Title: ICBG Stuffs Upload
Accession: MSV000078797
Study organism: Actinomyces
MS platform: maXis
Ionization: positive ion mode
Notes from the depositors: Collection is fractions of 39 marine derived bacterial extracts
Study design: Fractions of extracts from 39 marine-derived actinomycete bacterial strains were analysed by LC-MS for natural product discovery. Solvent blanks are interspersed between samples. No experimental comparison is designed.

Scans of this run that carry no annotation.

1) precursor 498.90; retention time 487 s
strong (>30%): 158.97
medium (5-30%): 226.95 45.74 162.94 362.85 56.06 496.83 322.86 304.85 437.22 472.29 158.77 344.85 457.32 252.86 495.34 184.88 63.26 245.16 147.03 271.14 443.24

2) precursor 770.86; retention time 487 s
strong (>30%): 226.95 158.96
medium (5-30%): 362.93 663.10 184.91 652.76 124.21 745.48 87.73 744.86 298.92 349.15 227.95 158.99 219.10 243.94 163.00 174.94 186.18 450.29 229.59 515.37

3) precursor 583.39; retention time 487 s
strong (>30%): 583.39
medium (5-30%): 581.38 496.35 167.10 581.34 330.36 527.00 243.95 471.08 545.38 583.29 145.10 228.96 236.09 370.88 371.18 528.33 420.87 266.87 343.17 349.24 429.32

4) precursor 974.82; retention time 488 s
strong (>30%): 226.95 430.92 577.73 388.84 485.17 337.17 61.97 294.93 400.82 704.28 159.11
medium (5-30%): 520.80 524.90 749.95 431.92 244.97 383.90 548.80 569.53 746.71 974.65 226.98

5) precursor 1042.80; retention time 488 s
strong (>30%): 226.95 362.93 430.91
medium (5-30%): 790.70 195.41 273.08 279.16 158.96 151.30 978.68 429.64 704.47 728.44 449.17 529.27 608.53 401.30 572.73 770.21 274.16 362.97 284.82

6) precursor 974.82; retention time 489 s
strong (>30%): 226.96 158.97 430.93 362.93
medium (5-30%): 266.00 294.97 199.52 461.16 612.21 566.87 793.56 155.87 225.17 686.88 152.91 535.26 533.32 705.56 298.93 286.46 824.29 397.21

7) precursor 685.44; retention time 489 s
strong (>30%): 685.44 683.46 671.42 331.89 271.28 308.91 158.97 276.13 144.00 151.91 431.29 349.24 583.90 584.98 230.93 431.84 662.79 193.08 590.83 363.21
medium (5-30%): 284.85 113.06

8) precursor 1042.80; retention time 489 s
strong (>30%): 226.95 158.96 362.93 430.91 566.89
medium (5-30%): 599.08 685.44 783.83 636.85 485.81 268.89 767.57 811.50 746.43 588.29 432.94 159.97 534.34 118.28 242.92 868.94 218.99

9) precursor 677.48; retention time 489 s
strong (>30%): 675.47 677.48 507.36 146.10 169.44 567.34 298.90 167.62 606.88 135.01 677.53 586.47 675.38 503.42 605.35 677.41 187.53 271.15 613.54 626.42 131.09 255.11

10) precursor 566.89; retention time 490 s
strong (>30%): 158.96
medium (5-30%): 226.95 134.12 564.42 437.26 80.35 429.21 533.34 123.04 228.95 494.44 323.18 387.23 497.33 431.29 241.19 344.85 87.64 373.20 563.39 226.98 305.17

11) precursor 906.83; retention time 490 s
strong (>30%): 362.92 226.95 158.96
medium (5-30%): 661.25 189.09 442.38 821.48 294.11 135.00 229.60 298.91 566.91 904.58 226.98 256.96 363.96 283.28 430.91 470.77 90.98 847.72 904.54

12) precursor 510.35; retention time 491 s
strong (>30%): 510.34 359.23 240.93 237.92 372.18 420.40 477.25 237.02 310.83 494.31 122.10 443.44 510.28 371.16 226.94 281.14 318.79 407.17 285.17 373.15 412.85 507.32

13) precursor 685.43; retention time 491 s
strong (>30%): 685.42 685.47 491.98 611.36 75.18 682.74 231.11 326.13
medium (5-30%): 625.52 410.91 623.45 673.85 60.39 665.43 288.16 615.53 683.61 459.45 230.92 519.42 223.13 459.78

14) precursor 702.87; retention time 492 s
strong (>30%): 226.95 158.96
medium (5-30%): 227.15 95.91 50.28 596.81 635.47 394.57 468.20 645.96 277.14 525.85 700.55 98.07 395.06 498.32 699.96 490.30 529.48 701.36 357.16 432.18

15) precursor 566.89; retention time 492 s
strong (>30%): 158.96 226.95
medium (5-30%): 433.34 547.01 119.09 139.57 546.00 283.25 532.86 564.37 564.41 174.14 177.05 124.84 497.36 226.49 227.95 309.18 477.45 363.25 507.39 565.38

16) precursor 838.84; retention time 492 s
strong (>30%): 226.95 158.96 362.93 430.92
medium (5-30%): 807.55 228.95 349.15 96.06 807.77 227.95 567.39 303.13 107.05 294.94 392.19 838.79 120.99 198.13 317.46 836.87 397.22 495.40

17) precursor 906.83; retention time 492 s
strong (>30%): 226.95 362.92 158.96 430.92
medium (5-30%): 294.94 274.49 352.87 474.89 162.26 321.18 226.99 411.23 566.88 639.96 500.88 567.26 611.85 859.99 89.93 133.54 283.26 508.23

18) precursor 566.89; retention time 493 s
strong (>30%): 158.96 226.95
medium (5-30%): 564.39 305.37 162.94 345.12 90.98 135.06 157.48 351.17 48.46 497.35 497.08 126.13 252.88 227.95 277.18 319.23 122.10 235.12 316.10 532.34

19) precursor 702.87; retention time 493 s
strong (>30%): 226.95
medium (5-30%): 158.97 485.39 524.34 156.46 161.01 163.01 362.94 190.92 85.44 702.79 229.14 573.42 645.17 702.55 479.55 545.35 118.60 341.04 606.06 313.10 419.38

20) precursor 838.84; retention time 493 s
strong (>30%): 226.95 158.96 362.93
medium (5-30%): 430.91 386.33 66.09 155.15 150.06 160.97 241.39 459.31 501.34 163.12 167.03 359.18 393.23 839.20 179.08 361.28 415.18 430.98 93.55

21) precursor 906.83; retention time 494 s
strong (>30%): 226.95 362.93 430.92
medium (5-30%): 158.97 64.72 339.12 430.91 518.35 192.32 766.99 498.83 90.97 400.23 904.65 87.77 66.59 216.92 347.22 814.06 421.21 481.34 678.75

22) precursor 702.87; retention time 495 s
strong (>30%): 226.95 158.96
medium (5-30%): 699.97 154.92 242.92 167.28 515.47 121.25 498.93 503.43 661.45 668.41 160.96 359.73 430.90 51.01 479.33 125.06 468.35 523.86 700.81 678.13

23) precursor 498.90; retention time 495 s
strong (>30%): 158.96 226.95 158.99
medium (5-30%): 362.88 365.51 109.10 98.43 497.39 497.34 362.85 157.30 162.94 463.28 496.33 180.95 144.93 222.47 298.91 319.22 365.15 253.15 277.17

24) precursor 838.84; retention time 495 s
strong (>30%): 226.95 158.97 362.92
medium (5-30%): 712.19 122.23 371.17 296.92 176.04 772.21 693.83 688.01 748.05 430.91 48.59 89.51 216.92 542.81 95.82 235.14 430.97 484.96 604.77

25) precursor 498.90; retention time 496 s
strong (>30%): 158.97 226.94 162.94 184.89 433.26 159.96 498.50
medium (5-30%): 140.08 497.36 115.07 371.16 496.36 496.84 102.72 135.35 182.89 383.28 497.32 429.32 90.98 111.11 144.92

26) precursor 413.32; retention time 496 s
strong (>30%): 413.32 140.97
medium (5-30%): 291.12 395.25 164.92 355.31 255.08 310.32 373.16 189.92 277.17 371.17 371.19 182.08 411.46 88.47 232.51

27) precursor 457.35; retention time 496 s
strong (>30%): 457.35 273.16
medium (5-30%): 443.35 162.95 304.86 349.94 381.88 239.28 387.29 387.33 391.46 266.88 392.82 450.95 262.11 291.16 415.22 457.41 345.17 455.30 184.91 376.03

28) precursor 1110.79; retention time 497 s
strong (>30%): 226.95 362.92 430.91 227.96
medium (5-30%): 226.92 566.88 520.79 852.79 841.64 149.81 295.94 1025.96 520.32 1107.68 339.44 125.53 573.25 573.49 683.38 294.95 1043.60 148.00

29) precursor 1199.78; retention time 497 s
strong (>30%): 1199.76
medium (5-30%): 226.95 219.17 921.60 158.97 1108.61 853.19 1055.79 807.90 227.95 592.81 980.26 180.98 362.92 472.93 813.29 433.24 929.06 732.41 857.61 857.68 1199.90

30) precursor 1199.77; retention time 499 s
strong (>30%): 1199.78
medium (5-30%): 921.59 51.61 762.74 1199.93 219.17 899.46 920.67 294.93 227.98 226.95 828.73 899.63 1159.89 220.18 760.65 773.00 1010.63 1186.20 1187.45 228.96 683.44

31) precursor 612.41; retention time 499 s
strong (>30%): 612.42 100.05 485.24
medium (5-30%): 547.37 255.24 609.75 591.61 610.07 612.08 406.15 609.35 541.85 270.97 447.31 261.14 252.88 612.58 425.31 122.95 479.30 158.97 356.08

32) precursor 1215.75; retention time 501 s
strong (>30%): 1215.74 226.95
medium (5-30%): 91.39 963.42 830.72 762.24 1009.31 595.51 424.70 789.97 134.03 781.15 1215.95 400.89 158.96 399.04 290.95 708.79 781.61 946.75 1151.19 760.77

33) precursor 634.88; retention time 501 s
strong (>30%): 226.95 158.96
medium (5-30%): 610.41 118.82 610.06 50.17 91.98 201.74 159.97 569.29 64.55 477.28 447.29 389.29 227.00 238.20 337.23 81.80 246.91 331.15 599.40 632.37

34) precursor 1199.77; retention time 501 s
strong (>30%): 1199.78
medium (5-30%): 1199.88 226.95 1199.57 339.00 774.89 454.87 158.96 243.94 899.29 219.18 701.51 536.14 362.92 212.13 577.04 279.11 342.78 250.14 534.37 660.79 1190.72

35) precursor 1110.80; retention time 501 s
strong (>30%): 226.95 430.91 362.92
medium (5-30%): 825.73 615.38 498.90 570.78 583.52 918.39 546.80 798.76 979.75 572.78 632.17 158.97 362.97 253.14 443.33 499.90 566.98 743.80 330.87

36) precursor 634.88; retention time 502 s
strong (>30%): 158.97 226.95
medium (5-30%): 461.29 611.40 632.39 570.48 143.19 375.21 615.72 634.92 120.99 570.32 631.48 220.38 472.81 508.41 529.47 83.41 159.97 430.98 499.24 60.80

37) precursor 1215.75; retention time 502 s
strong (>30%): 1215.74 226.95 270.98
medium (5-30%): 1141.71 494.94 646.80 1000.21 201.01 315.14 907.65 662.80 960.69 55.88 438.19 313.21 373.31 499.35 642.86 301.22 573.15 954.25 674.85

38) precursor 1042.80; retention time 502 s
strong (>30%): 226.95 362.92
medium (5-30%): 294.93 430.92 545.45 425.29 498.89 227.98 301.22 337.16 532.95 773.26 1041.19 158.97 207.10 918.71 363.93 958.67 45.64 618.37 699.50 839.65

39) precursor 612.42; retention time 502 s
strong (>30%): 612.41 609.33 158.97 219.18 466.80
medium (5-30%): 577.88 543.01 384.84 96.89 270.98 560.78 596.36 461.35 298.93 317.25 165.15 547.46 271.14 608.91 302.22 504.66 612.49

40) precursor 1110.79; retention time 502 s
strong (>30%): 226.95 362.92 430.91 498.91 437.18 185.66 424.20
medium (5-30%): 372.48 635.79 635.39 665.42 496.32 294.95 302.23 534.88 430.99 620.14 675.45 684.55 111.44 708.59 277.67

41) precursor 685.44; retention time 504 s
strong (>30%): 685.44
medium (5-30%): 683.62 685.57 541.66 683.54 683.45 116.08 541.90 426.37 169.05 683.54 427.33 530.41 311.31 572.50 96.58 319.23 668.30 585.41 144.71 419.32 165.09

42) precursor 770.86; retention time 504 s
strong (>30%): 158.96 226.95 767.70 709.59 362.92 753.57 271.15 511.42 532.71 768.64 734.24 751.99 374.25 175.11 97.07 728.78 220.77 385.21 407.29 431.37 187.75 431.32

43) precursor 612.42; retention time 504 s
strong (>30%): 612.42
medium (5-30%): 115.07 609.35 270.10 610.44 207.11 609.74 239.12 361.26 459.32 183.10 457.24 607.80 214.60 331.15 596.43 335.25 219.18 417.21 610.36 587.72 296.10

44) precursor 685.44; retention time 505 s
strong (>30%): 685.43
medium (5-30%): 685.60 683.41 414.71 389.23 181.09 667.04 633.41 683.47 599.40 365.28 343.21 497.28 678.66 70.79 359.27 273.17 399.26 459.17 492.34 682.90 683.52

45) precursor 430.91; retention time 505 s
strong (>30%): 158.96 90.97 375.32 90.69 431.24
medium (5-30%): 159.11 431.20 199.15 390.31 214.72 226.96 309.29 375.16 325.26 363.17 70.37 112.85 431.28 229.00 104.99 428.34 415.25

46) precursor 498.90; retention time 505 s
strong (>30%): 158.96 496.84 193.08 229.11 481.89 496.32 286.15 433.37 499.26 497.36 90.98 497.31 123.04 429.25
medium (5-30%): 153.63 158.84 178.08 277.18 458.28 174.40 149.13 321.30

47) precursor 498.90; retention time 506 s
strong (>30%): 158.97 226.95
medium (5-30%): 149.06 497.30 201.18 247.14 134.11 379.20 496.25 140.95 496.87 368.16 431.24 135.12 206.72 231.08 397.26 496.35 229.17 359.26 149.15 271.24

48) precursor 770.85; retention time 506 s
strong (>30%): 226.95 158.96
medium (5-30%): 362.93 301.21 59.19 98.59 160.96 221.15 358.02 128.67 569.36 159.97 369.19 430.90 197.08 294.93 545.50 193.08 227.95 299.06 617.21 749.08

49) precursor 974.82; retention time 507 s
strong (>30%): 226.95 294.94 430.91 362.93
medium (5-30%): 158.97 131.88 242.93 193.16 363.94 302.21 213.00 301.22 974.69 227.12 430.95 898.56 224.83 417.18 747.06 228.96 434.36 498.90

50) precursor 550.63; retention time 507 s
strong (>30%): 550.62 550.39
medium (5-30%): 298.34 138.07 172.55 163.11 550.32 253.10 60.50 547.84 149.13 534.86 547.34 120.69 349.14 265.15 299.35 293.18 296.33 109.13 114.78 167.07

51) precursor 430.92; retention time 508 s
strong (>30%): 158.96 311.30
medium (5-30%): 431.25 184.89 162.99 263.16 159.97 226.96 172.11 312.29 429.35 309.28 371.24 373.29 428.33 237.10 350.34 94.39 95.06 429.31 431.19 203.10

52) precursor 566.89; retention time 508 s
strong (>30%): 226.95 158.96 564.38
medium (5-30%): 565.33 289.14 284.30 540.39 162.95 234.96 309.32 227.95 180.09 228.96 504.08 505.37 387.89 535.78 563.39 267.13 74.91 90.98 532.89

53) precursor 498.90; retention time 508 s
strong (>30%): 158.96 226.95 496.34 90.97
medium (5-30%): 162.91 200.92 496.85 131.08 250.60 298.93 371.22 230.97 295.16 279.09 287.19 222.11 498.80 360.61 53.80 230.92 156.92 252.87

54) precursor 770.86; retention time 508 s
strong (>30%): 226.95 158.96
medium (5-30%): 234.48 200.26 227.96 138.04 738.49 97.07 746.48 361.23 434.79 225.15 592.63 745.19 767.68 294.96 561.28 770.52 135.00 221.12 400.88 445.19

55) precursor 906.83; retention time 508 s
strong (>30%): 226.95
medium (5-30%): 362.93 158.97 434.89 430.91 177.12 90.55 132.99 530.82 70.01 167.09 810.60 686.88 774.35 141.27 170.01 298.59 496.19 645.78 129.39 227.95 330.89

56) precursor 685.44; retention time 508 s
strong (>30%): 685.43 685.54 569.85 593.41 349.19
medium (5-30%): 158.96 161.13 333.18 682.11 320.86 541.51 83.02 539.03 461.29 230.93 344.31 682.80 633.43 685.50 251.00 263.14 473.40

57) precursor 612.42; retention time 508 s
strong (>30%): 612.42
medium (5-30%): 610.07 545.51 176.14 555.44 412.23 491.26 609.34 610.36 135.00 609.56 527.57 567.35 255.24 546.36 576.39 609.75 388.88 609.39 101.41 192.95 610.88

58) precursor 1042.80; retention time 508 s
strong (>30%): 226.95
medium (5-30%): 362.93 363.93 430.91 424.85 226.97 634.86 566.89 227.89 493.22 152.53 500.37 650.24 132.98 679.63 949.67 967.89 498.90 375.24 759.22 377.33 550.30

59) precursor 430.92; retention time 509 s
strong (>30%): 158.96 431.27 226.96 76.41
medium (5-30%): 363.23 429.30 140.96 109.79 164.07 226.94 371.23 158.72 90.97 275.12 125.77 373.30 376.33 380.53 411.25 47.63 429.37 184.90

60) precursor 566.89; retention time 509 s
strong (>30%): 226.95 158.96 564.36 295.18
medium (5-30%): 156.10 252.87 565.38 90.98 363.28 230.93 339.14 99.72 464.30 433.26 564.39 375.32 506.32 184.88 560.38 47.33 123.08 282.28

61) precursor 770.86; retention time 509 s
strong (>30%): 226.95 158.96 362.93
medium (5-30%): 294.94 362.15 228.95 769.19 210.13 157.91 459.33 315.22 555.45 296.06 176.48 417.37 457.34 96.35 159.14 189.13 347.20 430.91 768.39

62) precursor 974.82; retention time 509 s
strong (>30%): 226.95 362.92 430.91 158.96 566.87
medium (5-30%): 369.11 609.35 227.95 159.96 413.14 281.01 362.83 716.61 298.97 685.57 499.40 352.58 374.16 546.76 589.92 566.91 647.43

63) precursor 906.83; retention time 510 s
strong (>30%): 226.95 158.96 362.93
medium (5-30%): 430.91 704.22 90.99 839.76 371.24 74.15 149.13 242.92 796.72 283.26 392.24 463.14 226.90 442.84 275.17 432.89 902.80 369.20 904.58
